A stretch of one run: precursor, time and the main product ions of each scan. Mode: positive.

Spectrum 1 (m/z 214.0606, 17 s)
strong (>30%): 127.0232 195.1009 116.0835 189.0249 129.0183 156.0409 189.0523 212.1162 174.0441 177.1004 196.0472 152.0345 154.0856 174.9998

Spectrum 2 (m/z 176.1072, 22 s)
strong (>30%): 159.0753 129.1123 114.0554 113.0699
medium (5-30%): 111.0195 155.0249 158.0919 115.0816 100.0763 141.0854 159.1254 173.0911 116.0642 120.1082

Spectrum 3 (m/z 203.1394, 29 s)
strong (>30%): 157.1357 184.0464 122.0548 170.0203 160.9632 158.1302 203.1375 144.9863 130.0462 130.9989 132.0991

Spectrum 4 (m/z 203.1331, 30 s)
strong (>30%): 132.1014 160.9683 99.0417 162.0685 182.0164 120.9514 185.1280 157.1307 127.0722 104.0002 194.0469 116.9900 125.9508 161.9798

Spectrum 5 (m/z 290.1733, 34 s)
strong (>30%): 160.1334 272.1595 273.2101 203.0594
medium (5-30%): 274.0771 111.0992 144.0963 204.9953 100.0763 120.9821 102.0912 142.1215 156.9537 158.1127

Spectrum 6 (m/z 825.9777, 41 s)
strong (>30%): 825.9709 442.7844 205.0978 713.8372 118.0709 586.8448 597.8689 255.1035 268.8764 306.8560 456.8351 446.9484 243.0993 548.5181

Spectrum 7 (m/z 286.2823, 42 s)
strong (>30%): 267.1204 220.2158 227.0218 239.0238 226.9468
medium (5-30%): 130.9967

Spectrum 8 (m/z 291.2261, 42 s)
strong (>30%): 160.1329
medium (5-30%): 273.2145 122.0945 230.0514 255.2243 95.0541 201.9718 246.0374 233.9557 142.1209 230.1148 272.1628 291.2261 179.0655

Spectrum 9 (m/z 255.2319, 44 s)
strong (>30%): 237.2336 135.1165 142.9449 239.2240 120.0842 225.1159 185.1607 80.9514 214.0344 239.1471 202.0173 255.2341 200.9748 217.0966

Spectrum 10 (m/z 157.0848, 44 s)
strong (>30%): 110.0689 157.0826 112.0254 103.0224 135.0087 116.9708 141.9521 149.0136
medium (5-30%): 125.1148 125.0970 117.0354 110.8561 124.9768 125.1393

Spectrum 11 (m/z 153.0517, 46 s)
strong (>30%): 111.0183 135.1048 125.0578 109.1050 121.0413 137.0279 97.9909 144.0033 110.0696 123.0089 153.0490
medium (5-30%): 147.9151 148.1500

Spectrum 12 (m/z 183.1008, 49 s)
strong (>30%): 183.0993 181.0740 165.0515 141.9568
medium (5-30%): 155.1166 181.1395 181.0458 147.0642 162.0508 165.0975 116.9750 126.9672 97.9987 136.0767

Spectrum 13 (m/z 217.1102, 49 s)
strong (>30%): 123.9863 171.0391 174.9934 151.9675 123.0772 159.0977 157.0834 135.9769 158.9873

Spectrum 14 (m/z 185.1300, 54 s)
strong (>30%): 183.0967 118.0616
medium (5-30%): 170.0593 146.0547 115.0607 151.9528 100.9502 145.9393 143.0685 166.9824 98.9566 114.9689 168.9710 140.0425

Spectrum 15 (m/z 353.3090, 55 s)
strong (>30%): 218.1739 316.0791 207.0520 334.2468 351.2846 251.0007 317.1273 296.2296 293.1719 224.7605 233.0738 223.1642
medium (5-30%): 324.0651 206.0395

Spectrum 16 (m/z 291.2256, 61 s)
strong (>30%): 160.1324
medium (5-30%): 161.1360 231.1302 192.9810 289.1443 161.0566 179.0695 158.1177 273.0598 206.0536 207.0261 273.2169 123.0396 231.0606

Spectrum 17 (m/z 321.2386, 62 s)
strong (>30%): 229.0181 229.1135 131.0012 161.1324 231.9933 255.9561 241.1268 278.0349 319.1647 281.0462 283.2693 160.1361 263.1217
medium (5-30%): 228.9660

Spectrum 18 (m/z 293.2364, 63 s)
strong (>30%): 160.1314 161.1329
medium (5-30%): 222.0063 250.9346 264.1624 121.9275 98.9824 140.0449 206.9032 214.0081 249.0780 183.0975 271.1658 291.1515

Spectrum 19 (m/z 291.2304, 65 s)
strong (>30%): 160.1315
medium (5-30%): 273.2227 161.0588 95.9332 184.8683 140.1108 142.1227 229.1167 179.0697 107.0731 255.1958 136.1231 146.1149 158.1222

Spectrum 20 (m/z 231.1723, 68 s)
strong (>30%): 183.1116 229.1143 118.0885 177.0144 116.0706 192.0396 209.0413 190.9618 139.9907 195.0047 172.0166 184.1249 132.1004 176.0571

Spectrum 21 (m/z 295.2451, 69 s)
strong (>30%): 293.2409 160.1329
medium (5-30%): 142.1196 257.2444 277.1233 207.0062 268.0679 161.1351 103.1011 238.1171 159.9147 121.0369 292.9472 137.0908

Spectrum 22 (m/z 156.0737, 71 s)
strong (>30%): 127.0813 111.0889 154.0428 120.0253 109.0612 136.0419

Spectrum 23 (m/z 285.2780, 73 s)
strong (>30%): 285.2792 254.0496 283.1223 223.0395 118.0840 257.2507 229.1891 225.1069 283.1759 258.2479 164.9801 244.2366 191.1719 269.1999

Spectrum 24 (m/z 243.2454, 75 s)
strong (>30%): 183.0988 97.0691 117.0913 241.0868 128.9389 207.1352 241.1765 241.2197 136.9161 200.0308 119.0180 149.0136 225.1547 229.1228

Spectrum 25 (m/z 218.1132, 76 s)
strong (>30%): 111.1160 201.1809 174.8551 181.1156 141.0950 216.1973 114.0958 143.1139 160.9685 215.8580 216.0686 141.0359 160.0733 168.9143

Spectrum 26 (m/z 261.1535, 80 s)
strong (>30%): 132.0992 244.1236 233.0649 130.0487 159.0906 196.0511 131.9415 172.0611 126.9468 226.1443 130.1531 165.0184 202.9547 121.0654

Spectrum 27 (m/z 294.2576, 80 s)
strong (>30%): 160.1344 161.1379 294.2539
medium (5-30%): 90.0216 177.0065 177.0860 160.1741 170.9691 166.0914 233.0832 183.0976 124.9657 259.2079 254.8687

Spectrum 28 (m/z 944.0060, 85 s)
strong (>30%): 808.9423 516.6215 758.4893 829.3281 459.1999 725.5094 664.6547 608.0247 757.9851 285.1420 881.2977 762.8309 811.9400 634.0812

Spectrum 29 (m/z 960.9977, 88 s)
strong (>30%): 846.4375 426.1476 383.0846 249.0784 292.2255 809.7980 873.2578 652.7692 697.0039 898.9681 354.9559 865.8282 578.7123 556.8755

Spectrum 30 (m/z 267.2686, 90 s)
strong (>30%): 221.0348 235.1050 175.0421 181.1960 183.0976 197.9730 245.7662 93.0470 166.0862 219.0173 207.0636 174.9868 251.9256 208.9666

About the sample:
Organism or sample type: Homo sapiens
Instrument: maXis
Extract: ethanol-water (1:1)
Clinical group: healthy
Material: skin swab
Method: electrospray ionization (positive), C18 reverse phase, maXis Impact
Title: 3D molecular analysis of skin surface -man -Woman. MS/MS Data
